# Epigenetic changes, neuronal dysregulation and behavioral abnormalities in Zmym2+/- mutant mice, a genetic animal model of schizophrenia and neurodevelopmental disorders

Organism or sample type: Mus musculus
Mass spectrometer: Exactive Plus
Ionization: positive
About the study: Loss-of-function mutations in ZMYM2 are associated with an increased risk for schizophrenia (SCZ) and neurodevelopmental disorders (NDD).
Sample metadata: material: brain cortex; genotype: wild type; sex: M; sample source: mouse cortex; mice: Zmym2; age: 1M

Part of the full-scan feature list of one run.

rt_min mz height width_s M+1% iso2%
6.37 470.421 2.4e5 5 - -
6.37 406.303 7.2e4 11 - -
6.37 421.368 1.4e5 5 28 -
6.37 439.379 3.7e5 5 - -
6.37 236.059 7.6e4 28 - -
6.38 461.360 2.4e5 4 29 -
6.38 323.226 1.7e5 4 20 -
6.38 451.378 7.5e4 11 - -
6.38 484.473 1.7e5 3 30 -
6.38 391.213 1.5e5 4 - -
6.38 519.403 1.2e5 7 30 -
6.38 408.203 8.1e4 3 - -
6.38 405.229 8.1e4 4 - -
6.39 355.252 8.9e4 4 - -
6.39 471.424 7.4e4 6 - -
6.39 329.243 1.5e5 3 19 -
6.39 419.350 9.0e4 6 - -
6.39 236.084 7.5e4 21 - -
6.39 533.419 7.3e4 14 - -
6.40 405.300 2.5e5 11 - -
6.40 383.247 1.3e5 4 21 -
6.40 432.332 1.1e5 3 - -
6.41 514.447 1.0e5 52 - -
6.44 397.368 1.5e5 10 - -
6.44 688.500 7.4e4 4 54 -
6.45 355.321 2.2e5 7 - -
6.45 571.397 2.8e5 4 39 -
6.45 368.322 1.3e5 5 - -
6.45 632.395 1.3e5 6 - -
6.45 372.347 8.6e4 8 - -
6.45 566.442 7.8e4 4 - -
6.45 345.336 9.8e4 3 - -
6.46 385.347 4.1e5 4 30 -
6.46 434.399 7.1e4 4 - -
6.46 367.319 5.0e5 5 - -
6.46 638.422 1.5e5 4 41 -
6.46 511.436 1.1e5 13 - -
6.46 367.335 7.3e4 4 - -
6.47 312.326 6.2e5 3 22 -
6.47 546.489 2.4e5 4 42 -
6.47 334.308 1.4e5 3 - -
6.50 417.300 9.5e4 10 33 -
6.50 343.321 1.4e5 8 - -
6.51 252.045 2.4e5 29 - -
6.51 371.101 8.5e4 6 - -
6.52 409.329 2.9e5 9 25 -
6.52 659.483 7.6e4 6 65 -
6.53 577.447 1.3e5 10 - -
6.55 449.154 6.7e5 28 25 -
6.55 593.442 8.2e4 5 93 -
6.57 378.337 8.6e4 3 - -
6.57 385.331 2.6e5 4 16 -
6.57 549.415 1.2e5 5 - -
6.57 571.429 9.1e4 3 99 -
6.58 718.632 1.8e5 6 - -
6.58 377.300 5.4e5 5 - -
6.58 690.601 1.6e5 5 - -
6.58 700.667 1.6e5 3 - -
6.58 302.938 1.2e5 65 - -
6.58 701.618 1.1e5 3 - -
6.58 549.917 9.8e4 3 - -
6.58 527.904 7.1e4 3 - -
6.59 568.493 1.5e5 52 - -
6.59 435.345 1.5e5 13 - -
6.59 240.232 1.3e5 5 - -
6.59 436.310 9.9e4 3 - -
6.59 288.922 9.7e4 64 - -
6.59 512.467 9.3e4 16 - -
6.59 237.221 8.1e4 10 - -
6.59 282.279 2.1e5 4 - -
6.59 652.551 9.8e4 18 - -
6.59 421.335 8.3e4 9 - -
6.60 437.447 2.7e5 4 39 -
6.60 445.301 2.4e5 4 - -
6.60 422.294 1.0e5 3 - -
6.60 332.316 9.1e4 26 - -
6.60 546.400 9.0e4 4 - -
6.60 398.374 5.6e5 4 30 -
6.60 397.379 3.3e5 4 - -
6.60 383.400 2.2e5 4 - -
6.60 226.216 1.6e5 4 - -
6.60 553.430 1.5e5 4 - -
6.60 268.263 1.5e5 3 - -
6.60 378.295 1.5e5 5 - -
6.60 254.248 1.4e5 3 - -
6.60 428.311 1.0e5 4 - -
6.60 248.966 7.7e4 17 - -
6.61 303.304 2.9e5 3 30 -
6.61 411.430 2.3e5 3 - -
6.61 554.478 1.6e5 49 - -
6.61 535.520 1.2e5 3 - -
6.61 682.561 9.6e4 6 - -
6.61 296.295 9.2e4 3 - -
6.61 540.426 8.0e4 6 - -
6.61 316.285 7.6e4 12 - -
6.61 230.247 7.3e4 9 - -
6.61 223.064 7.3e4 65 - -
6.61 719.635 1.4e5 4 - -
6.61 414.431 1.3e5 3 - -
6.61 290.296 9.4e4 8 - -
6.61 319.928 8.3e4 10 - -
6.62 355.368 1.7e5 3 - -
6.62 505.389 1.5e5 4 - -
6.62 347.295 8.4e4 4 - -
6.62 483.376 1.5e5 3 - -
6.62 494.306 1.2e5 4 - -
6.62 724.681 1.1e5 2 - -
6.62 436.413 1.1e5 3 - -
6.62 465.393 7.9e4 8 - -
6.63 444.368 1.0e5 5 - -
6.63 226.951 1.0e5 65 - -
6.63 511.436 9.9e4 13 - -
6.63 414.357 8.7e4 26 - -
6.63 383.330 8.9e4 2 - -
6.64 295.300 1.9e5 3 - -
6.64 426.306 1.8e5 3 - -
6.64 423.323 8.4e4 2 - -
6.64 243.942 7.5e4 66 - -
6.65 644.426 6.9e5 4 37 8
6.65 795.668 4.0e5 3 57 15
6.65 729.404 1.5e5 4 46 -
6.65 418.389 6.5e5 3 31 -
6.65 827.637 6.1e5 4 57 18
6.65 371.101 1.4e5 7 - -
6.66 425.302 6.1e5 4 - -
6.66 625.453 1.5e5 3 - -
6.67 478.178 2.2e5 3 28 21
6.67 484.436 1.6e5 13 35 -
6.67 479.374 8.8e4 15 - -
6.68 454.398 1.1e5 3 - -
6.68 411.383 1.0e5 10 - -
6.68 638.535 1.1e5 35 - -
6.69 478.373 3.7e5 12 - -
6.69 435.383 1.0e5 5 26 -
6.69 519.424 7.3e4 8 - -
6.69 453.394 2.8e5 5 - -
6.69 420.383 1.4e5 3 - -
6.70 419.277 7.2e4 4 - -
6.70 419.286 1.8e5 11 - -
6.70 628.195 3.6e5 3 63 -
6.70 293.175 2.2e5 9 - -
6.70 475.376 1.1e5 5 - -
6.71 459.269 8.6e4 7 - -
6.72 630.193 1.6e5 3 41 -
6.72 411.362 9.0e4 4 42 -
6.72 518.421 1.6e5 10 - -
6.73 444.405 2.2e5 14 - -
6.73 606.970 1.1e5 6 - -
6.73 656.385 8.9e4 8 - -
6.73 444.306 7.5e4 11 - -
6.73 854.651 1.2e5 7 - -
6.74 449.360 1.0e5 27 - -
6.74 275.164 3.0e5 9 - -
6.74 452.364 2.8e5 10 - -
6.74 492.404 1.4e5 9 - -
6.74 606.468 1.2e5 7 29 -
6.75 855.654 9.0e4 3 - -
6.76 568.192 1.6e5 3 57 34
6.76 579.423 7.2e4 2 - -
6.76 552.483 7.2e4 2 - -
6.77 771.575 1.1e5 9 - -
6.77 799.606 1.3e5 10 - -
6.78 638.422 1.4e5 4 - -
6.78 843.647 8.0e4 4 53 -
6.78 385.346 1.6e5 4 31 -
6.78 508.458 7.9e4 4 54 -
6.79 425.339 5.5e5 4 34 -
6.79 402.373 7.8e4 3 - -
6.79 420.405 1.1e5 3 - -
6.79 376.378 1.1e5 3 - -
6.79 464.431 1.0e5 4 - -
6.81 400.352 9.6e4 9 - -
6.81 359.352 7.4e4 3 - -
6.81 383.330 7.2e4 5 - -
6.82 430.389 2.2e5 12 - -
6.84 385.331 2.1e5 7 19 -
6.84 580.434 9.7e4 3 50 34
6.86 397.271 8.3e4 41 - -
6.86 409.368 9.3e4 9 29 -
6.86 506.340 7.1e4 4 - -
6.87 489.313 1.7e5 4 40 -
6.87 414.270 7.6e4 49 - -
6.88 594.380 9.3e4 37 - -
6.89 566.349 7.9e4 47 - -
6.92 652.437 2.1e5 3 46 -
6.92 399.362 1.3e5 4 - -
6.92 416.389 7.7e4 3 - -
6.94 352.357 1.8e5 3 - -
6.94 456.317 1.2e5 15 - -
6.94 635.489 1.3e5 8 - -
6.95 455.313 4.0e5 14 - -
6.97 464.374 1.8e5 15 - -
6.97 635.991 8.1e4 8 56 -
6.97 423.345 1.6e5 5 33 -
7.00 399.347 4.3e5 5 21 -
7.00 489.392 1.2e5 6 38 37
7.00 468.415 7.1e4 5 - -
7.01 498.452 1.4e5 7 36 -
7.01 493.350 1.3e5 4 40 -
7.01 425.399 9.5e4 10 - -
7.02 467.410 2.5e5 5 - -
7.02 488.395 2.5e5 4 - -
7.02 450.157 1.7e5 47 - -
7.02 449.399 7.8e4 6 - -
7.03 405.313 8.7e4 3 38 -
7.03 792.756 7.4e4 3 - -
7.03 367.336 2.2e5 3 35 -
7.03 459.424 8.1e4 7 - -
7.04 539.467 9.1e4 15 - -
7.05 354.270 2.2e5 49 - -
7.05 458.421 2.1e5 14 - -
7.10 615.368 1.1e5 8 - -
7.12 665.012 8.3e4 7 - -
7.12 383.331 4.9e5 4 29 -
7.12 437.360 3.9e5 6 - -
7.13 405.313 1.1e5 3 33 -
7.13 405.334 8.3e4 11 - -
7.14 383.352 3.1e5 7 25 -
7.14 438.364 1.2e5 4 - -
7.15 400.378 1.3e5 7 33 -
7.15 395.351 8.9e4 5 - -
7.16 362.339 3.6e5 3 22 -
7.16 664.510 1.1e5 8 - -
7.16 934.641 3.0e5 3 67 25
7.16 939.596 2.6e5 3 57 21
7.16 955.570 1.6e5 3 64 28
7.16 371.400 1.6e5 3 27 -
7.16 575.423 8.4e4 4 - -
7.18 310.237 1.3e5 149 - -
7.23 498.346 1.8e5 9 - -
7.23 425.215 2.5e5 53 - -
7.24 463.376 2.5e5 7 - -
7.24 503.301 1.7e5 8 40 -
7.24 479.371 1.5e5 7 29 -
7.25 397.415 3.9e5 3 30 -
7.26 367.336 1.1e5 4 - -
7.26 601.438 7.6e4 3 - -
7.27 439.355 9.7e4 4 - -
7.29 385.346 5.8e5 3 26 -
7.29 407.328 1.6e5 4 32 -
7.29 426.393 8.7e4 9 - -
7.31 650.443 1.3e5 3 - -
7.31 503.407 8.0e4 7 - -
7.31 432.405 4.4e5 3 26 -
7.31 415.378 4.2e5 3 17 -
7.31 446.421 1.3e5 4 32 -
7.32 453.334 1.8e5 3 27 -
7.33 694.033 8.9e4 7 - -
7.35 449.361 2.1e5 4 - -
7.35 693.531 1.0e5 8 - -
7.37 792.634 7.6e4 2 - -
7.38 429.373 9.8e4 3 31 -
7.38 485.304 1.0e5 3 - -
7.38 505.401 9.1e4 3 38 32
7.39 478.389 3.5e5 4 30 -
7.40 445.311 8.2e4 4 32 -
7.41 467.292 8.4e4 4 - -
7.43 494.566 8.0e4 4 40 -
7.44 449.154 6.7e5 51 - -
7.45 394.295 1.0e5 50 - -
7.45 270.977 9.8e4 65 - -
7.45 236.084 7.4e4 36 - -
7.46 236.059 8.4e4 49 - -
7.48 792.575 1.4e5 5 42 -
7.48 414.394 9.6e4 10 - -
7.48 702.213 2.6e5 3 63 48
7.48 547.434 9.4e4 12 - -
7.48 557.461 7.1e4 9 - -
7.48 397.368 2.6e5 13 25 -
7.48 798.564 1.2e5 4 - -
7.48 500.468 1.0e5 17 - -
7.48 624.556 1.0e5 28 - -
7.48 568.457 1.0e5 13 - -
7.48 722.554 9.9e4 8 80 -
7.48 655.570 8.8e4 7 - -
7.48 774.564 8.7e4 5 - -
7.48 682.597 8.6e4 12 - -
7.48 397.346 8.6e4 3 - -
7.48 519.403 8.5e4 11 - -
7.48 814.559 8.0e4 3 - -
7.48 454.425 7.9e4 6 - -
7.48 407.314 7.7e4 15 - -
7.48 339.289 7.7e4 10 - -
7.49 542.478 2.7e5 9 - -
7.49 348.311 2.2e5 12 - -
7.49 458.421 2.1e5 13 41 -
7.49 640.551 2.0e5 8 - -
7.49 626.536 2.0e5 11 47 -
7.49 332.288 1.6e5 11 - -
7.49 528.426 1.5e5 8 32 -
7.49 542.442 1.5e5 10 - -
7.49 514.447 1.5e5 9 - -
7.49 469.389 1.5e5 7 - -
7.49 610.540 1.5e5 18 36 -
7.49 473.439 1.3e5 7 - -
7.49 498.415 1.3e5 25 46 -
7.49 696.577 1.3e5 10 - -
7.49 419.388 1.2e5 5 - -
7.49 642.531 9.4e4 8 - -
7.49 462.147 9.4e4 5 - -
7.49 584.453 9.0e4 9 - -
7.49 570.438 8.8e4 8 - -
7.49 486.379 7.9e4 10 - -
7.49 488.395 7.5e4 9 - -
7.49 354.373 7.3e4 3 - -
7.49 413.363 4.6e5 7 23 -
7.49 376.342 3.4e5 10 - -
7.49 441.394 2.3e5 7 - -
7.49 584.489 2.0e5 9 40 -
7.49 511.436 1.8e5 7 - -
7.49 556.459 1.7e5 10 - -
7.49 514.410 1.5e5 9 - -
7.49 668.547 1.4e5 10 47 -
7.49 734.570 1.4e5 2 - -
7.49 596.525 1.4e5 17 - -
7.49 437.399 1.4e5 9 35 -
7.49 486.415 1.4e5 10 - -
7.49 640.515 1.4e5 10 - -
7.49 427.342 1.2e5 7 - -
7.49 612.484 1.1e5 8 - -
7.49 314.277 1.1e5 9 - -
7.49 500.395 1.1e5 9 - -
7.49 554.442 1.1e5 17 - -
7.49 413.326 1.1e5 7 - -
7.49 407.351 1.1e5 12 - -
7.49 343.284 1.1e5 10 - -
7.49 521.457 1.0e5 9 - -
7.49 493.425 1.0e5 6 - -
7.49 423.383 9.4e4 12 - -
7.49 329.268 9.3e4 7 - -
7.49 680.583 9.0e4 13 - -
7.49 613.523 8.9e4 8 - -
7.49 449.399 8.9e4 7 - -
7.49 738.588 8.8e4 8 - -
7.49 456.368 8.7e4 22 - -
7.49 558.473 8.0e4 9 - -
7.49 521.420 7.9e4 8 - -
7.49 544.457 7.3e4 10 - -
7.49 586.504 7.1e4 8 - -
7.50 540.535 6.8e5 7 - -
7.50 608.465 4.4e5 3 45 16
7.50 341.305 3.5e5 11 - -
7.50 439.378 2.4e5 9 - -
7.50 500.431 1.7e5 8 30 -
7.50 477.430 1.4e5 5 - -
7.50 760.584 1.1e5 2 47 -
7.50 444.368 1.0e5 11 - -
7.50 523.436 9.6e4 9 - -
7.50 593.514 8.2e4 8 - -
7.50 535.435 8.1e4 10 - -
7.50 463.415 7.9e4 10 - -
7.50 571.476 7.4e4 9 - -
7.50 821.696 3.9e5 5 63 39
7.50 441.358 1.5e5 6 - -
7.50 507.441 1.1e5 7 - -
7.50 491.446 8.7e4 9 - -
7.50 399.311 8.7e4 6 - -
7.50 377.268 8.6e4 72 - -
7.50 556.422 7.4e4 10 - -
7.50 682.526 7.4e4 10 - -
7.51 359.316 7.2e5 10 - -
7.51 509.457 2.8e5 9 - -
7.51 598.505 2.1e5 9 - -
7.51 481.425 2.0e5 10 - -
7.51 453.394 1.9e5 10 - -
7.51 401.378 1.5e5 4 - -
7.51 495.404 1.1e5 7 - -
7.51 820.699 1.0e5 4 - -
7.51 822.565 1.0e5 6 - -
7.51 571.512 9.2e4 11 - -
7.51 539.432 8.6e4 6 - -
7.51 712.572 8.3e4 8 - -
7.51 609.509 8.2e4 7 - -
7.51 247.242 8.1e4 3 - -
7.51 546.437 8.0e4 3 - -
7.51 985.868 7.2e4 2 - -
7.51 472.436 4.8e5 6 - -
7.51 404.389 3.7e5 4 37 -
7.51 453.350 3.6e5 4 31 -
7.51 399.347 3.5e5 8 21 -
7.51 387.362 3.1e5 4 25 -
7.51 243.211 2.8e5 4 22 -
7.51 541.539 2.7e5 7 - -
7.51 553.483 2.6e5 6 - -
7.51 776.580 2.4e5 6 52 -
7.51 556.493 2.4e5 9 - -
7.51 552.196 2.0e5 3 54 28
7.51 257.226 2.0e5 3 - -
7.51 386.378 1.6e5 4 - -
7.51 483.405 1.6e5 6 - -
7.51 287.273 1.4e5 3 - -
7.51 792.692 1.4e5 3 150 -
7.51 435.345 1.4e5 12 - -
7.51 313.288 1.3e5 4 - -
7.51 543.481 1.1e5 8 - -
7.51 273.257 1.1e5 2 - -
7.51 327.290 1.1e5 13 - -
7.51 259.242 1.1e5 4 - -
7.51 696.542 1.0e5 6 - -
7.51 496.445 1.0e5 6 - -
